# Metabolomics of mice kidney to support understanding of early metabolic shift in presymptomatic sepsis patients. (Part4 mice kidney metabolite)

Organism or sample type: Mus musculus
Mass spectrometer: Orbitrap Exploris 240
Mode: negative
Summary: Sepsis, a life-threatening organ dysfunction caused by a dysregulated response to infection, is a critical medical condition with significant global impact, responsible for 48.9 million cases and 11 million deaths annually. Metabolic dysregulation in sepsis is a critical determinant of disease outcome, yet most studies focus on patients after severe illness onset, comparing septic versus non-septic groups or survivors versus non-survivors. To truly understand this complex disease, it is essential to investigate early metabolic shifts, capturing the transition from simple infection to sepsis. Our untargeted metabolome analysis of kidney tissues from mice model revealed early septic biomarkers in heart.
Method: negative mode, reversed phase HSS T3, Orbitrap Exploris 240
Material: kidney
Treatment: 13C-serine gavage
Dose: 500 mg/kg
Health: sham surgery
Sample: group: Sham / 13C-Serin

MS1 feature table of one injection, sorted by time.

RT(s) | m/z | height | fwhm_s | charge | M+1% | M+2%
858 | 355.158 | 4.5e4 | 18 | - | - | -
858 | 162.934 | 4.5e4 | 10 | - | - | -
858 | 158.901 | 4.4e4 | 7 | - | - | -
858 | 673.742 | 4.4e4 | 12 | - | - | -
858 | 340.203 | 4.3e4 | 20 | - | - | -
858 | 525.772 | 3.7e4 | 6 | - | - | -
858 | 665.777 | 3.6e4 | 7 | - | - | -
859 | 223.902 | 1.5e5 | 11 | - | - | -
859 | 550.799 | 7.2e4 | 6 | - | - | -
859 | 178.961 | 5.7e4 | 23 | - | - | -
859 | 244.884 | 4.1e4 | 3 | - | - | -
860 | 190.888 | 3.9e4 | 20 | - | - | -
860 | 557.871 | 3.7e4 | 44 | - | - | -
861 | 195.874 | 5.7e4 | 34 | - | - | -
861 | 349.867 | 4.4e4 | 4 | - | - | -
861 | 398.887 | 3.9e4 | 41 | - | - | -
863 | 223.902 | 1.2e5 | 17 | - | - | -
863 | 426.829 | 4.3e4 | 38 | - | - | -
864 | 542.180 | 3.6e4 | 10 | - | - | -
865 | 444.106 | 9.4e4 | 16 | - | - | -
865 | 353.849 | 3.9e4 | 7 | - | - | -
865 | 297.925 | 3.8e4 | 20 | - | - | -
866 | 322.889 | 3.9e4 | 9 | - | - | -
867 | 402.163 | 2.5e5 | 11 | 1 | 27 | 37
867 | 410.198 | 7.2e4 | 9 | - | - | -
867 | 466.161 | 6.2e4 | 11 | - | - | -
867 | 465.166 | 6.2e4 | 12 | - | - | -
867 | 498.138 | 5.9e4 | 9 | - | - | -
867 | 480.180 | 5.9e4 | 9 | - | - | -
867 | 460.213 | 1.8e5 | 11 | 1 | 26 | -
867 | 454.135 | 1.4e5 | 16 | 1 | 29 | 67
867 | 633.166 | 7.3e4 | 10 | - | - | -
867 | 428.187 | 5.0e4 | 12 | - | - | -
867 | 87.925 | 4.6e4 | 9 | - | - | -
867 | 199.899 | 3.7e4 | 7 | - | - | -
868 | 487.170 | 7.5e4 | 12 | - | - | -
868 | 445.239 | 4.7e4 | 16 | - | - | -
868 | 330.899 | 4.3e4 | 23 | - | - | -
868 | 486.786 | 4.0e4 | 30 | - | - | -
868 | 414.851 | 3.9e4 | 16 | - | - | -
868 | 463.162 | 3.8e4 | 10 | - | - | -
868 | 452.182 | 3.7e4 | 11 | - | - | -
869 | 464.164 | 1.8e5 | 14 | - | - | -
869 | 470.198 | 8.9e4 | 9 | 1 | 47 | -
869 | 446.103 | 8.6e4 | 13 | - | - | -
869 | 712.458 | 6.4e4 | 9 | - | - | -
869 | 575.125 | 5.1e4 | 12 | - | - | -
869 | 598.854 | 4.1e4 | 28 | - | - | -
869 | 450.184 | 1.3e5 | 14 | - | - | -
869 | 473.190 | 6.7e4 | 11 | - | - | -
869 | 604.792 | 5.1e4 | 116 | - | - | -
869 | 233.890 | 3.9e4 | 43 | - | - | -
869 | 324.908 | 3.9e4 | 10 | - | - | -
870 | 440.155 | 6.9e4 | 14 | - | - | -
870 | 442.152 | 3.9e4 | 10 | - | - | -
870 | 308.864 | 3.9e4 | 9 | - | - | -
871 | 292.869 | 4.3e4 | 31 | - | - | -
873 | 188.888 | 4.1e4 | 6 | - | - | -
874 | 597.790 | 3.9e4 | 14 | - | - | -
874 | 512.829 | 3.8e4 | 9 | - | - | -
874 | 191.932 | 4.5e4 | 28 | - | - | -
875 | 250.884 | 3.7e4 | 10 | - | - | -
876 | 353.849 | 4.2e4 | 16 | - | - | -
876 | 216.883 | 3.9e4 | 19 | - | - | -
876 | 673.742 | 3.8e4 | 18 | - | - | -
876 | 92.920 | 4.5e4 | 26 | - | - | -
878 | 339.807 | 3.7e4 | 8 | - | - | -
880 | 223.902 | 9.9e4 | 6 | - | - | -
880 | 462.878 | 6.5e4 | 21 | - | - | -
882 | 372.901 | 4.8e4 | 72 | - | - | -
882 | 480.811 | 4.0e4 | 34 | - | - | -
882 | 231.871 | 4.0e4 | 9 | - | - | -
883 | 622.707 | 5.0e4 | 22 | - | - | -
883 | 136.984 | 4.9e4 | 70 | - | - | -
883 | 518.831 | 4.3e4 | 45 | - | - | -
883 | 159.887 | 4.1e4 | 9 | - | - | -
883 | 384.874 | 4.0e4 | 20 | - | - | -
883 | 496.790 | 4.0e4 | 11 | - | - | -
884 | 738.767 | 5.2e4 | 28 | - | - | -
884 | 257.919 | 3.6e4 | 30 | - | - | -
884 | 463.890 | 4.4e4 | 19 | - | - | -
886 | 102.942 | 4.0e4 | 4 | - | - | -
886 | 171.932 | 4.3e4 | 7 | - | - | -
888 | 187.098 | 4.2e4 | 9 | - | - | -
888 | 178.904 | 3.9e4 | 8 | - | - | -
888 | 186.853 | 3.9e4 | 68 | - | - | -
888 | 266.919 | 3.7e4 | 13 | - | - | -
890 | 330.899 | 4.3e4 | 6 | - | - | -
891 | 193.839 | 4.7e4 | 29 | - | - | -
892 | 515.823 | 2.7e5 | 3 | - | - | -
892 | 235.827 | 2.6e5 | 3 | - | - | -
892 | 199.851 | 2.6e5 | 3 | - | - | -
892 | 561.865 | 1.6e5 | 3 | - | - | -
892 | 142.929 | 1.5e5 | 3 | - | - | -
892 | 350.858 | 1.4e5 | 3 | - | - | -
892 | 660.710 | 1.4e5 | 3 | - | - | -
892 | 498.785 | 1.3e5 | 3 | - | - | -
892 | 229.862 | 1.2e5 | 3 | - | - | -
892 | 527.808 | 1.2e5 | 3 | - | - | -
892 | 178.961 | 4.9e4 | 7 | - | - | -
